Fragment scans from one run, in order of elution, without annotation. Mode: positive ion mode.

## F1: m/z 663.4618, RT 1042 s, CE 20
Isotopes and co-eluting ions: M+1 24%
(57.0700, 9)
(185.0717, 5)
(194.1966, 5)
(243.2118, 8)
(286.9907, 8)
(369.3503, 19)
(370.3589, 6)
(520.5023, 5)
(618.2017, 4)
(646.5544, 6)
(652.5987, 5)
(661.4605, 8)
(661.4938, 4)
(663.4597, 100)

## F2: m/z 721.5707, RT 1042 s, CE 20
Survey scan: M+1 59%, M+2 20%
(71.0877, 10)
(86.0960, 15)
(185.0739, 9)
(203.1792, 9)
(353.2284, 47)
(354.2318, 23)
(500.4818, 12)
(540.4903, 9)
(541.4775, 10)
(548.9095, 11)
(578.5111, 10)
(719.5439, 15)
(719.5801, 10)
(721.5706, 100)

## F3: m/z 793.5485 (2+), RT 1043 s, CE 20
(146.9805, 48)
(184.0732, 100)
(542.4836, 15)
(575.5015, 15)
(721.4721, 14)
(725.5549, 21)
(780.5463, 31)
(781.5466, 17)
(782.5645, 28)
(795.5652, 13)
(796.5229, 20)
(806.5587, 16)
(808.5839, 17)
(810.5936, 14)

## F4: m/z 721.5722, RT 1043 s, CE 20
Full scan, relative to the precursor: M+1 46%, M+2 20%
(40.9612, 22)
(59.0618, 15)
(146.9809, 24)
(184.0719, 25)
(185.0743, 17)
(350.2598, 13)
(351.2098, 24)
(353.2280, 82)
(477.0833, 15)
(540.4737, 22)
(542.4919, 17)
(719.4866, 19)
(719.5565, 25)
(721.5712, 100)

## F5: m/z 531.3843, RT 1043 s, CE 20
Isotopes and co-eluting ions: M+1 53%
(58.0647, 16)
(291.2296, 8)
(311.2938, 8)
(468.8595, 3)
(531.3855, 100)

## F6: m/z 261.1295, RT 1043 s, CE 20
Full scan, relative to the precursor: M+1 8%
(60.0451, 43)
(118.1438, 6)
(127.9186, 6)
(133.0931, 6)
(242.2470, 19)
(261.1285, 100)

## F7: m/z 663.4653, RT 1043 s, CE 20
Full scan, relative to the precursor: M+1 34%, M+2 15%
(135.0035, 12)
(147.1162, 11)
(185.0782, 9)
(199.1472, 8)
(231.2106, 7)
(295.2233, 10)
(349.2253, 10)
(372.0132, 7)
(467.3735, 7)
(478.3550, 10)
(552.0228, 9)
(661.4935, 14)
(661.6642, 7)
(663.4636, 100)

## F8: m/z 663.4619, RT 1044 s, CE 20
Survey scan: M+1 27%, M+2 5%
(124.9974, 14)
(136.0482, 7)
(280.2631, 6)
(281.2691, 7)
(295.2239, 4)
(337.7050, 5)
(369.3527, 12)
(370.3651, 5)
(620.8307, 7)
(645.5996, 5)
(657.3755, 3)
(661.3531, 9)
(661.4742, 6)
(663.4622, 100)

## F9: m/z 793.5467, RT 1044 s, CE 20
(86.0954, 19)
(146.9804, 49)
(184.0729, 100)
(542.4965, 12)
(569.5087, 10)
(597.4896, 26)
(613.4759, 10)
(627.5999, 10)
(722.4766, 12)
(726.5607, 10)
(779.5991, 11)
(780.5485, 48)
(781.5488, 21)
(782.5663, 23)

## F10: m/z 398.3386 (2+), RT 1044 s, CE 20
(44.0128, 18)
(55.0544, 15)
(57.0687, 37)
(58.0721, 14)
(60.0794, 16)
(86.0960, 16)
(97.1012, 16)
(184.0725, 100)
(185.0749, 13)
(264.2686, 39)
(265.2709, 17)
(369.7436, 14)
(400.3149, 15)
(464.3043, 15)

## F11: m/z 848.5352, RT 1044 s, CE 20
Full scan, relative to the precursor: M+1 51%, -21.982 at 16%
(57.0683, 44)
(146.9805, 100)
(184.0702, 90)
(575.5024, 29)
(595.4644, 28)
(597.4841, 94)
(598.4867, 35)
(665.5055, 68)
(721.4745, 57)
(780.5450, 89)
(781.5458, 29)
(782.5588, 78)
(846.6315, 73)
(848.5328, 86)

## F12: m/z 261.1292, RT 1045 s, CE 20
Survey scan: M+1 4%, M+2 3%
(120.7021, 16)
(163.5532, 9)
(192.2239, 9)
(261.1308, 100)

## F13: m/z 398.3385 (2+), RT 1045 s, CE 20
(43.0556, 22)
(46.0369, 15)
(53.0383, 22)
(54.7582, 22)
(57.0695, 29)
(60.0804, 17)
(71.0848, 18)
(184.0704, 100)
(250.2460, 17)
(264.2642, 50)
(271.1500, 17)
(297.2765, 18)
(400.3071, 25)
(478.3255, 18)

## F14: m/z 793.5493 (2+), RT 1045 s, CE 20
(124.9986, 22)
(146.9812, 33)
(184.0713, 100)
(185.0763, 19)
(542.4885, 16)
(626.5811, 21)
(726.5539, 18)
(780.5466, 44)
(781.5518, 18)
(796.5198, 24)
(796.5435, 20)
(806.5554, 16)
(807.5715, 20)
(808.5691, 19)

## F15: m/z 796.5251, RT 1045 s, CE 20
(55.0552, 6)
(146.9812, 14)
(184.0727, 100)
(597.4873, 6)
(613.4808, 5)
(626.5818, 6)
(721.4745, 6)
(758.5638, 5)
(780.5504, 21)
(781.5486, 10)
(782.5629, 18)
(783.5663, 11)
(794.5733, 5)
(796.5279, 19)

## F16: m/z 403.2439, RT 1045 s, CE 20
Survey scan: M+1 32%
(55.0541, 25)
(123.1135, 28)
(184.0745, 21)
(191.9930, 6)
(223.1711, 6)
(265.2679, 22)
(299.2799, 29)
(303.1542, 45)
(322.2370, 20)
(372.3192, 6)
(403.2439, 100)

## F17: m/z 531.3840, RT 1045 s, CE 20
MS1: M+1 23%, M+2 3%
(58.0648, 7)
(160.9307, 1)
(315.1691, 6)
(315.2151, 2)
(320.8224, 1)
(358.1984, 4)
(371.2292, 4)
(405.4924, 1)
(438.2327, 4)
(499.1067, 5)
(529.3497, 3)
(531.3857, 100)

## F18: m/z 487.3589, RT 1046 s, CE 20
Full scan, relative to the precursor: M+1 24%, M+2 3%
(133.0845, 3)
(184.0732, 4)
(251.1192, 1)
(261.1300, 3)
(292.2312, 3)
(305.1544, 8)
(335.2548, 5)
(424.3960, 2)
(454.4066, 1)
(487.3597, 100)

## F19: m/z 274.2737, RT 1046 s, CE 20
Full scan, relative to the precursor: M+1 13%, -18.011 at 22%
(45.0325, 18)
(80.0578, 17)
(187.1112, 20)
(191.0837, 22)
(202.9692, 4)
(213.2555, 4)
(256.2538, 24)
(274.2721, 100)

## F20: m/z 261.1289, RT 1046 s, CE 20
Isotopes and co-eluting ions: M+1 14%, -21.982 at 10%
(42.0337, 50)
(135.0785, 43)
(186.0396, 17)
(261.1277, 100)

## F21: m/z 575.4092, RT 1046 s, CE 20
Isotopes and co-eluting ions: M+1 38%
(123.1148, 5)
(189.0097, 4)
(200.0999, 4)
(226.9529, 5)
(248.7487, 1)
(283.2672, 3)
(380.9391, 1)
(478.3240, 3)
(500.0525, 1)
(517.3694, 6)
(550.7634, 1)
(573.4448, 4)
(575.4094, 100)

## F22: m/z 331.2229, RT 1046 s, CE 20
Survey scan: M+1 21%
(58.0635, 15)
(161.9911, 30)
(217.0826, 27)
(331.2250, 100)

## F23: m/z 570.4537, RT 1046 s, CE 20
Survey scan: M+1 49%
(45.0335, 100)
(49.0733, 3)
(133.0823, 22)
(177.1125, 27)
(227.1989, 16)
(242.1404, 15)
(313.2774, 10)
(371.2250, 56)
(372.2329, 5)
(427.2993, 11)
(443.3013, 12)
(462.8043, 3)
(553.3725, 6)
(553.4169, 4)

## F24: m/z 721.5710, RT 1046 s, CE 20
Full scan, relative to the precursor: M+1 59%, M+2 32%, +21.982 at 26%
(104.1057, 9)
(149.1327, 7)
(184.0711, 35)
(251.1239, 9)
(255.2100, 7)
(331.1976, 6)
(351.2128, 12)
(353.2267, 61)
(353.2802, 7)
(540.4683, 19)
(542.4822, 13)
(695.5001, 10)
(719.5549, 21)
(721.5695, 100)

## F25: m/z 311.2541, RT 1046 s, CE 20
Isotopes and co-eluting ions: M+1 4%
(53.0402, 66)
(137.0958, 44)
(142.9384, 100)
(176.8084, 13)
(293.2449, 13)
(311.2508, 84)

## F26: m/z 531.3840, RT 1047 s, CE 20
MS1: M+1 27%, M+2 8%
(45.0332, 8)
(89.0582, 6)
(119.0887, 1)
(209.0104, 5)
(233.0768, 2)
(243.2179, 4)
(311.2938, 6)
(354.7713, 1)
(362.2774, 5)
(415.6899, 1)
(465.3909, 4)
(471.2553, 2)
(529.5721, 2)
(531.3852, 100)

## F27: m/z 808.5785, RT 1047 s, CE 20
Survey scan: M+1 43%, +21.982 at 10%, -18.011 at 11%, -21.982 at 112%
(146.9810, 40)
(184.0724, 100)
(185.0767, 5)
(465.2323, 5)
(597.4811, 7)
(603.5325, 10)
(623.4887, 4)
(625.5135, 9)
(626.5804, 14)
(652.5950, 5)
(750.5756, 6)
(780.5444, 11)
(806.5624, 28)
(808.5776, 35)

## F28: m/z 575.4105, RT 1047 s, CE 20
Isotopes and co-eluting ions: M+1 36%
(55.0540, 3)
(81.0280, 3)
(95.0843, 3)
(138.1002, 3)
(209.1148, 4)
(277.2140, 2)
(291.0176, 5)
(301.1156, 2)
(343.1803, 3)
(375.2486, 3)
(463.3826, 3)
(485.6873, 3)
(573.4550, 2)
(575.4118, 100)

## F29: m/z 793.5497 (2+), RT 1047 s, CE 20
(86.0962, 11)
(146.9816, 34)
(184.0728, 100)
(185.0756, 11)
(597.4813, 10)
(780.5507, 39)
(781.5530, 22)
(782.5613, 26)
(783.5663, 11)
(791.5758, 10)
(795.6193, 13)
(796.5318, 17)
(804.5481, 20)
(805.5499, 12)

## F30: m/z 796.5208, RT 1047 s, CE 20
(124.9996, 6)
(146.9812, 22)
(162.9560, 9)
(184.0720, 100)
(612.4516, 6)
(613.4766, 11)
(614.4783, 11)
(652.6035, 6)
(776.5801, 7)
(780.5471, 19)
(782.5560, 14)
(783.5613, 7)
(794.5589, 9)
(796.5306, 14)

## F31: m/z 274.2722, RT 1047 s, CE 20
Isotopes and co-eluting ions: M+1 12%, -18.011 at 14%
(79.4792, 8)
(162.0654, 25)
(256.2632, 32)
(274.2730, 100)

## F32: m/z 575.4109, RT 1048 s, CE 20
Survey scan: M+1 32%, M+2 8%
(130.9692, 1)
(132.0793, 3)
(379.8845, 1)
(388.0815, 2)
(466.2885, 1)
(488.3623, 3)
(573.4062, 3)
(575.4120, 100)

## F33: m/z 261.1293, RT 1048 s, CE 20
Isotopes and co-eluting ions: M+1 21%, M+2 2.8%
(45.0334, 30)
(77.3471, 10)
(248.0007, 10)
(261.1278, 100)

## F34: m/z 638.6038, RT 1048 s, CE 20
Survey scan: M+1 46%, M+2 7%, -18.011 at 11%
(40.9620, 4)
(43.0540, 22)
(57.0690, 19)
(83.0925, 2)
(148.9247, 8)
(277.2006, 2)
(297.2762, 69)
(298.2798, 15)
(359.1720, 6)
(395.0869, 4)
(437.8220, 2)
(501.1954, 3)
(511.3561, 7)
(638.6045, 100)

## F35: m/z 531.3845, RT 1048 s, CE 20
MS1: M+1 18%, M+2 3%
(87.0484, 3)
(163.1675, 1)
(165.0887, 2)
(186.9608, 1)
(273.1332, 6)
(409.8622, 1)
(531.3843, 100)

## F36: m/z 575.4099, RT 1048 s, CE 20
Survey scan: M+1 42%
(45.0343, 4)
(56.0626, 2)
(277.9574, 1)
(334.1358, 2)
(425.8389, 1)
(489.0283, 1)
(517.1659, 3)
(541.3725, 2)
(573.4478, 2)
(575.4106, 100)

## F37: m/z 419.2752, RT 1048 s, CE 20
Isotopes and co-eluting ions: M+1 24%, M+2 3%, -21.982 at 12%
(57.0701, 13)
(59.9894, 7)
(116.0519, 11)
(123.9502, 2)
(153.0400, 7)
(155.0085, 12)
(172.1143, 8)
(215.9286, 2)
(271.0207, 9)
(311.2943, 6)
(333.1656, 7)
(351.0076, 10)
(374.2986, 5)
(419.2763, 100)

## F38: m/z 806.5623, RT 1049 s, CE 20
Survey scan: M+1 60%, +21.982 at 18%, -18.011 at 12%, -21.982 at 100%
(86.0959, 11)
(146.9806, 97)
(184.0728, 100)
(313.2710, 12)
(603.5311, 11)
(621.4819, 20)
(623.4993, 12)
(625.5138, 17)
(626.5798, 12)
(780.5486, 17)
(781.5446, 12)
(782.5594, 10)
(804.5475, 42)
(806.5627, 67)

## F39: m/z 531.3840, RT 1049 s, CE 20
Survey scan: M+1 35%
(135.9917, 1)
(303.0252, 1)
(349.1819, 6)
(359.2094, 2)
(440.3247, 3)
(465.3941, 2)
(502.5475, 1)
(531.3843, 100)

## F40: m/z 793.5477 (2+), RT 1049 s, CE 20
(146.9811, 87)
(184.0729, 100)
(621.4839, 12)
(780.5444, 38)
(781.5549, 21)
(782.5675, 15)
(784.5677, 10)
(791.5565, 15)
(793.5422, 12)
(796.5380, 12)
(804.5466, 11)
(806.5588, 14)
(808.5828, 26)
(835.6616, 11)

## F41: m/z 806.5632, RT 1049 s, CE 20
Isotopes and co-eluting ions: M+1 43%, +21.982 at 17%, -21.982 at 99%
(146.9812, 100)
(184.0727, 99)
(185.0746, 16)
(601.5180, 11)
(603.5303, 14)
(621.4818, 24)
(623.4977, 14)
(624.5671, 13)
(625.5140, 19)
(626.5816, 17)
(780.5477, 30)
(781.5496, 11)
(804.5472, 59)
(806.5629, 99)

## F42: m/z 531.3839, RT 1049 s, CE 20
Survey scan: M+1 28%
(45.0332, 4)
(67.0552, 4)
(124.1602, 1)
(184.0714, 3)
(226.9464, 5)
(235.1130, 4)
(269.2452, 3)
(275.1763, 1)
(349.1871, 3)
(369.9082, 3)
(464.3872, 4)
(529.4549, 3)
(531.3845, 100)

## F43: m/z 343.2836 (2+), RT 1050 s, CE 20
(43.0536, 8)
(45.0339, 14)
(57.0689, 11)
(61.0790, 8)
(71.9074, 2)
(105.0447, 7)
(125.0000, 11)
(184.0720, 100)
(185.0762, 13)
(244.0715, 7)
(256.2618, 9)
(264.2670, 62)
(265.2707, 6)
(345.1511, 11)

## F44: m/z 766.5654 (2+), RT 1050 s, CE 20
(146.9815, 36)
(184.0728, 100)
(185.0748, 14)
(703.5621, 10)
(705.4833, 9)
(726.5571, 10)
(758.5695, 10)
(764.5510, 10)
(766.5660, 17)
(768.5589, 16)
(768.5840, 47)
(769.5930, 11)
(780.5464, 15)
(781.5502, 11)

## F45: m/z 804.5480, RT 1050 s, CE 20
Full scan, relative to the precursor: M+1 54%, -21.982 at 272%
(146.9805, 56)
(184.0724, 100)
(185.0761, 7)
(313.2717, 12)
(599.5016, 13)
(600.5056, 12)
(601.5132, 9)
(621.4809, 37)
(622.4880, 10)
(623.4885, 13)
(625.5165, 8)
(745.4764, 8)
(780.5452, 16)
(804.5453, 98)

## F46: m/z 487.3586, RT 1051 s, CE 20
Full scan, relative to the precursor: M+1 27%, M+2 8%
(143.0688, 3)
(151.8586, 1)
(173.0233, 3)
(209.1142, 3)
(322.3500, 1)
(384.8018, 1)
(424.3938, 2)
(445.1183, 1)
(487.3570, 100)

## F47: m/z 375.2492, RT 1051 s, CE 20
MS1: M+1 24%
(45.0327, 9)
(57.0686, 6)
(66.0375, 1)
(69.0690, 2)
(184.0718, 2)
(209.2191, 1)
(211.9287, 1)
(214.2229, 1)
(375.2477, 100)

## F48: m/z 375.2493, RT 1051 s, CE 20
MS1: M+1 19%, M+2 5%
(57.0703, 4)
(72.0421, 5)
(88.9873, 1)
(127.0083, 1)
(171.0750, 4)
(184.0705, 4)
(220.1012, 1)
(313.2975, 2)
(375.2500, 100)

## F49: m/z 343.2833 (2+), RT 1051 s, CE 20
(44.0534, 21)
(57.0745, 20)
(60.0808, 15)
(61.0872, 22)
(104.1076, 14)
(124.9990, 14)
(125.0097, 15)
(166.0607, 26)
(184.0739, 100)
(185.0754, 25)
(256.2638, 15)
(264.2697, 27)
(265.2695, 30)
(345.2390, 15)

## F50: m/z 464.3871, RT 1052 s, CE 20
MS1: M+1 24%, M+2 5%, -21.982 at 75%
(57.0688, 4)
(113.9770, 3)
(127.0350, 2)
(151.0755, 3)
(267.0201, 3)
(285.2398, 3)
(287.1770, 5)
(287.8387, 1)
(294.3139, 4)
(438.1312, 1)
(464.3878, 100)

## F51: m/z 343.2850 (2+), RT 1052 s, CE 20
(45.0341, 18)
(57.0695, 30)
(60.0797, 12)
(80.0576, 17)
(87.0954, 18)
(124.9973, 36)
(129.9858, 15)
(133.0843, 18)
(184.0724, 54)
(240.2309, 9)
(264.2659, 100)
(265.2696, 31)
(345.1392, 20)
(431.2980, 15)

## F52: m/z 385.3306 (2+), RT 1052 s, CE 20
(43.0546, 43)
(45.0334, 19)
(56.0470, 6)
(58.0729, 19)
(81.0706, 15)
(124.9989, 15)
(184.0715, 100)
(236.2309, 5)
(264.2671, 62)
(267.5462, 7)
(375.2633, 15)
(387.2480, 17)
(387.2662, 6)
(388.2824, 6)

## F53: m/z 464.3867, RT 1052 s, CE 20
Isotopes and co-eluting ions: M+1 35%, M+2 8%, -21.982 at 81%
(133.0842, 5)
(184.0745, 4)
(215.0862, 4)
(271.2534, 1)
(327.6770, 1)
(334.1755, 4)
(377.1879, 5)
(424.3360, 4)
(464.3873, 100)

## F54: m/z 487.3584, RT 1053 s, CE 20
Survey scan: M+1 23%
(89.0583, 2)
(217.2334, 1)
(305.1545, 3)
(349.1380, 1)
(351.2099, 1)
(359.2709, 1)
(419.2745, 1)
(424.3935, 1)
(441.3275, 3)
(442.4121, 2)
(487.3594, 100)

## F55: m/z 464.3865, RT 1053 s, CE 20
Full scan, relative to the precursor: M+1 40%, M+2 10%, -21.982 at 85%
(45.0357, 4)
(56.0569, 2)
(57.0689, 3)
(57.0867, 1)
(59.0590, 4)
(88.0219, 4)
(119.0578, 1)
(180.9067, 3)
(226.9504, 4)
(343.3287, 3)
(381.0214, 3)
(387.0771, 6)
(421.0240, 2)
(464.3874, 100)

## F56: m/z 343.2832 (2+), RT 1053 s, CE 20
(41.0379, 10)
(57.0698, 16)
(60.0427, 11)
(70.0658, 7)
(86.0962, 12)
(90.9749, 8)
(98.9837, 12)
(125.0003, 10)
(153.0790, 13)
(184.0722, 100)
(185.0783, 7)
(256.8833, 5)
(262.2535, 6)
(264.2671, 59)

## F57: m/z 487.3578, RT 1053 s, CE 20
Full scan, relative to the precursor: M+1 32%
(45.0409, 2)
(61.9183, 1)
(73.0290, 2)
(121.0155, 2)
(203.1442, 2)
(216.9207, 1)
(292.2286, 3)
(294.2740, 1)
(305.1542, 2)
(358.9165, 2)
(369.7129, 3)
(420.3502, 2)
(443.4084, 3)
(487.3589, 100)

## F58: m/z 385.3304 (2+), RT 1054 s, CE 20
(55.0171, 47)
(57.0691, 32)
(67.0545, 86)
(124.9997, 79)
(182.1074, 46)
(184.0746, 89)
(184.0837, 100)
(219.0787, 46)
(236.2378, 38)
(262.2543, 55)
(264.2664, 100)
(340.3534, 37)
(368.3878, 42)
(387.2006, 43)

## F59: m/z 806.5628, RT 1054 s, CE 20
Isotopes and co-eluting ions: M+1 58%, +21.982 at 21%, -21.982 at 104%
(109.1001, 9)
(146.9810, 55)
(184.0727, 100)
(185.0734, 10)
(597.4829, 11)
(601.5178, 10)
(621.4828, 19)
(622.4837, 16)
(623.5000, 15)
(626.5790, 11)
(652.5959, 11)
(780.5477, 16)
(804.5478, 95)
(806.5615, 95)

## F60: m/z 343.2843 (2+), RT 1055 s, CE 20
(43.0541, 43)
(45.0335, 23)
(57.0693, 76)
(67.0402, 24)
(86.0975, 19)
(125.1425, 10)
(169.1765, 30)
(184.0716, 100)
(185.0767, 11)
(236.2357, 21)
(264.2657, 28)
(264.3011, 12)
(266.2800, 13)
(345.1542, 26)

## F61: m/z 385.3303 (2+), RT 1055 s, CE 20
(67.0541, 60)
(124.9975, 41)
(135.1166, 50)
(184.0722, 83)
(185.0767, 53)
(186.5793, 15)
(200.3422, 10)
(262.2500, 79)
(263.8854, 24)
(264.1305, 22)
(264.2690, 100)
(265.2714, 48)
(284.0826, 62)
(385.3347, 24)

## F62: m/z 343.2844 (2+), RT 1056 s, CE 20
(41.0385, 7)
(43.0542, 56)
(57.0697, 20)
(71.0848, 25)
(86.0991, 17)
(124.9971, 18)
(131.0484, 4)
(166.0595, 14)
(167.0635, 22)
(184.0727, 100)
(264.2691, 50)
(265.2809, 29)
(345.1505, 14)
(345.1954, 8)

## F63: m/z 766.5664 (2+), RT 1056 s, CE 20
(146.9816, 24)
(184.0727, 100)
(415.0399, 32)
(417.0386, 15)
(542.4890, 13)
(543.4914, 14)
(725.5558, 24)
(751.5673, 11)
(752.5689, 12)
(766.5694, 24)
(768.5431, 14)
(768.5830, 30)
(780.5443, 18)
(781.5529, 16)

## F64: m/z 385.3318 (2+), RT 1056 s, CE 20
(45.0334, 38)
(57.0689, 55)
(74.5124, 52)
(105.0685, 37)
(116.0636, 48)
(142.1220, 21)
(184.0720, 100)
(184.9759, 20)
(236.2343, 13)
(264.2701, 60)
(265.2690, 21)
(341.3481, 15)
(368.3928, 38)
(387.2792, 44)

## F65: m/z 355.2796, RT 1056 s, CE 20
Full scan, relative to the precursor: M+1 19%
(43.0549, 4)
(45.0341, 7)
(71.0838, 3)
(85.0997, 1)
(124.9996, 4)
(149.8778, 1)
(184.0709, 7)
(218.2072, 1)
(221.0417, 3)
(262.2520, 7)
(355.2799, 100)

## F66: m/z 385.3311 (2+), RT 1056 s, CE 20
(43.0556, 20)
(57.0698, 19)
(57.0781, 25)
(71.0864, 28)
(86.0980, 33)
(125.0001, 27)
(149.1302, 27)
(166.2294, 4)
(180.1783, 18)
(184.0720, 100)
(185.0802, 9)
(236.2402, 10)
(264.2669, 25)
(340.3504, 17)

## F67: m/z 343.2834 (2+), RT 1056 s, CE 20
(43.0550, 26)
(45.0331, 70)
(57.0331, 29)
(57.0691, 38)
(69.0702, 76)
(82.0674, 40)
(87.0438, 27)
(98.9827, 42)
(123.7680, 25)
(155.0852, 32)
(184.0732, 100)
(216.9252, 21)
(250.1185, 26)
(264.2689, 95)

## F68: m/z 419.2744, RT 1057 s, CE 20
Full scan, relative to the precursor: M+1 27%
(45.0370, 2)
(47.0370, 1)
(162.1355, 4)
(172.1146, 3)
(260.8405, 1)
(308.1241, 3)
(312.9160, 1)
(353.2159, 1)
(367.2983, 5)
(377.2631, 5)
(419.2743, 100)

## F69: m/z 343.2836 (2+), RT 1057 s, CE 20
(43.0528, 41)
(56.0490, 18)
(57.0689, 52)
(70.0631, 17)
(86.0974, 16)
(98.9826, 22)
(125.0027, 13)
(184.0726, 100)
(185.0762, 13)
(264.2694, 19)
(345.1190, 19)
(345.1516, 16)
(432.3120, 15)
(484.4617, 16)

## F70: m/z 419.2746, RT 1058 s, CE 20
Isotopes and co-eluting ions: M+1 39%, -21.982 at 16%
(46.0365, 8)
(154.9758, 4)
(184.0729, 5)
(187.9895, 1)
(211.9393, 2)
(265.2688, 7)
(312.8492, 1)
(362.9951, 1)
(384.2035, 7)
(410.0373, 1)
(416.3863, 5)
(419.2753, 100)

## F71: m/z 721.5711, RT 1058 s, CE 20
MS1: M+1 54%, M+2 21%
(55.0576, 11)
(59.0605, 9)
(184.0739, 16)
(253.1463, 7)
(353.2301, 100)
(354.2303, 24)
(369.3449, 9)
(439.1820, 8)
(542.4899, 26)
(696.7574, 11)
(719.4752, 7)
(719.5570, 10)
(719.5782, 11)
(721.5684, 58)

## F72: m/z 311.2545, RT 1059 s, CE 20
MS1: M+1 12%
(45.0328, 14)
(72.9159, 25)
(79.0535, 36)
(202.8438, 8)
(311.2543, 100)

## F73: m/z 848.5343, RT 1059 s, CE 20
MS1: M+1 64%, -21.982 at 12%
(146.9806, 100)
(184.0724, 33)
(575.5035, 31)
(577.5153, 34)
(599.4971, 29)
(663.4941, 37)
(721.4705, 33)
(725.5569, 27)
(780.5551, 59)
(781.5522, 34)
(782.5639, 41)
(789.4965, 32)
(846.6248, 39)
(848.5367, 66)

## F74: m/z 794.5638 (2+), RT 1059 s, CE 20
(57.0700, 10)
(146.9819, 23)
(184.0727, 100)
(577.5120, 15)
(780.5483, 35)
(781.5449, 18)
(782.5594, 28)
(792.5847, 10)
(794.5597, 15)
(796.5214, 20)
(804.5441, 25)
(808.5775, 11)
(809.5811, 11)
(809.6470, 11)

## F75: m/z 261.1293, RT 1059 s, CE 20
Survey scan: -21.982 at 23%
(57.0701, 86)
(61.0393, 100)
(258.7479, 14)
(261.1319, 45)

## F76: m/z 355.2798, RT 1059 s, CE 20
(45.0335, 1)
(58.0636, 2)
(62.9812, 2)
(71.0779, 2)
(95.0717, 2)
(184.0748, 1)
(240.2386, 2)
(264.2638, 2)
(313.2241, 1)
(320.3042, 1)
(355.2800, 100)

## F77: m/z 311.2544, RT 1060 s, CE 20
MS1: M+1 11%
(45.0325, 47)
(216.9785, 10)
(311.2560, 100)

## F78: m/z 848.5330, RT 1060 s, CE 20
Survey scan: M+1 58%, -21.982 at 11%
(146.9799, 100)
(151.1096, 27)
(228.0364, 27)
(575.5074, 35)
(597.4817, 66)
(598.4853, 42)
(663.4863, 31)
(665.5100, 69)
(666.5141, 26)
(722.4789, 38)
(780.5466, 59)
(782.5645, 28)
(846.5610, 35)
(848.5319, 67)

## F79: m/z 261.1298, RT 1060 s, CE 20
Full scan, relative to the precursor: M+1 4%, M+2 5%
(256.8099, 14)
(261.1291, 100)

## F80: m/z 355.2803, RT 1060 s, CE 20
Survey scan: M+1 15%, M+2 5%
(53.0412, 2)
(58.0642, 5)
(70.0641, 2)
(71.0726, 1)
(71.0857, 2)
(82.0740, 2)
(135.1154, 2)
(184.0721, 1)
(189.0559, 1)
(262.2539, 2)
(264.2706, 2)
(265.2711, 1)
(355.2808, 100)

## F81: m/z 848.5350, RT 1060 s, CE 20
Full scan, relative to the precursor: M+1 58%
(146.9812, 100)
(147.9846, 35)
(184.0728, 38)
(575.4975, 61)
(597.4783, 59)
(598.4899, 36)
(599.5038, 77)
(665.5070, 48)
(721.4737, 36)
(780.5452, 91)
(781.5458, 35)
(782.5706, 34)
(846.6310, 46)
(848.5316, 52)

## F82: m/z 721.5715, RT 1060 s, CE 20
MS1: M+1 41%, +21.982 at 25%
(59.0594, 6)
(133.1000, 10)
(147.1159, 7)
(185.0764, 7)
(351.2092, 15)
(352.2179, 7)
(353.2284, 66)
(369.3491, 8)
(538.7828, 8)
(539.4532, 9)
(542.4834, 11)
(719.5137, 8)
(719.5524, 30)
(721.5692, 100)

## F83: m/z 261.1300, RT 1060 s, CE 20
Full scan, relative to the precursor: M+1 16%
(48.2870, 7)
(59.6550, 7)
(66.4891, 7)
(74.1193, 7)
(158.9388, 13)
(261.1303, 100)

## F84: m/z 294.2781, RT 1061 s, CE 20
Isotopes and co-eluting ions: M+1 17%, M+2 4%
(41.0378, 24)
(43.0534, 39)
(55.0178, 21)
(55.0544, 22)
(67.0532, 25)
(69.0679, 32)
(71.0850, 33)
(90.9752, 35)
(129.0551, 24)
(135.1226, 24)
(158.9652, 31)
(177.1641, 25)
(265.2554, 31)
(294.2777, 100)

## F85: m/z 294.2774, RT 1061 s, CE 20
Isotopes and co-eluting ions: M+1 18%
(55.0160, 35)
(55.0534, 100)
(57.0323, 34)
(67.0542, 54)
(69.0727, 48)
(79.0569, 23)
(90.9760, 38)
(171.1572, 24)
(194.1419, 6)
(197.2088, 19)
(226.9512, 31)
(265.2535, 39)
(277.2143, 16)
(294.2750, 95)

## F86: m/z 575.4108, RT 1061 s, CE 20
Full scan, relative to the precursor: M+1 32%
(60.0439, 9)
(84.9307, 1)
(141.1103, 8)
(181.0937, 5)
(242.0628, 3)
(328.1039, 1)
(343.1475, 5)
(393.2049, 7)
(406.2080, 6)
(516.9254, 5)
(542.8176, 8)
(565.5237, 5)
(573.4503, 7)
(575.4102, 100)

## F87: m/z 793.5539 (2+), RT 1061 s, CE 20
(146.9812, 47)
(184.0730, 100)
(597.4819, 40)
(626.5833, 15)
(758.5649, 15)
(780.5450, 62)
(781.5550, 22)
(786.5907, 14)
(791.5649, 27)
(796.5231, 19)
(804.5494, 51)
(805.5470, 21)
(806.5620, 16)
(808.5761, 19)

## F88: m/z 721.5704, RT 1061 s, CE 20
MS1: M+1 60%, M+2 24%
(177.0388, 8)
(184.0718, 24)
(215.1787, 6)
(351.2136, 25)
(353.2278, 100)
(354.2277, 14)
(369.3470, 12)
(526.1827, 7)
(540.4749, 9)
(542.4850, 13)
(613.4429, 6)
(665.4780, 6)
(719.5491, 15)
(721.5710, 78)

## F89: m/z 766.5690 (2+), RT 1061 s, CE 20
(46.0664, 10)
(57.0687, 15)
(146.9803, 60)
(184.0722, 100)
(542.4871, 25)
(725.5552, 17)
(726.5567, 12)
(727.5654, 10)
(752.1532, 10)
(758.5663, 10)
(766.5732, 38)
(768.5859, 22)
(769.5873, 20)
(780.5484, 12)

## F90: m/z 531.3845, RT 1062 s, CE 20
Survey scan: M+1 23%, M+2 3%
(133.0854, 4)
(164.9850, 6)
(349.1792, 2)
(376.7968, 1)
(445.5315, 1)
(464.3679, 3)
(513.5121, 3)
(529.4284, 3)
(531.3843, 100)

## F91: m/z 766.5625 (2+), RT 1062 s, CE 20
(61.1540, 10)
(146.9815, 40)
(184.0720, 100)
(542.4873, 12)
(725.5577, 21)
(751.5685, 15)
(752.5728, 10)
(764.1624, 11)
(766.5685, 36)
(768.5444, 11)
(768.5977, 18)
(769.5880, 23)
(780.5555, 11)
(806.5593, 14)

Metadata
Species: Homo sapiens
Mass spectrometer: Bruker TIMS tof MS
This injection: extract: FASP residue (concentrate); material: urine; chromatography: Reversed phase; Bruker Intensity Solo 1.8 C18-2 (2.1 × 100 mm 1.8 μm 90 Å)
Data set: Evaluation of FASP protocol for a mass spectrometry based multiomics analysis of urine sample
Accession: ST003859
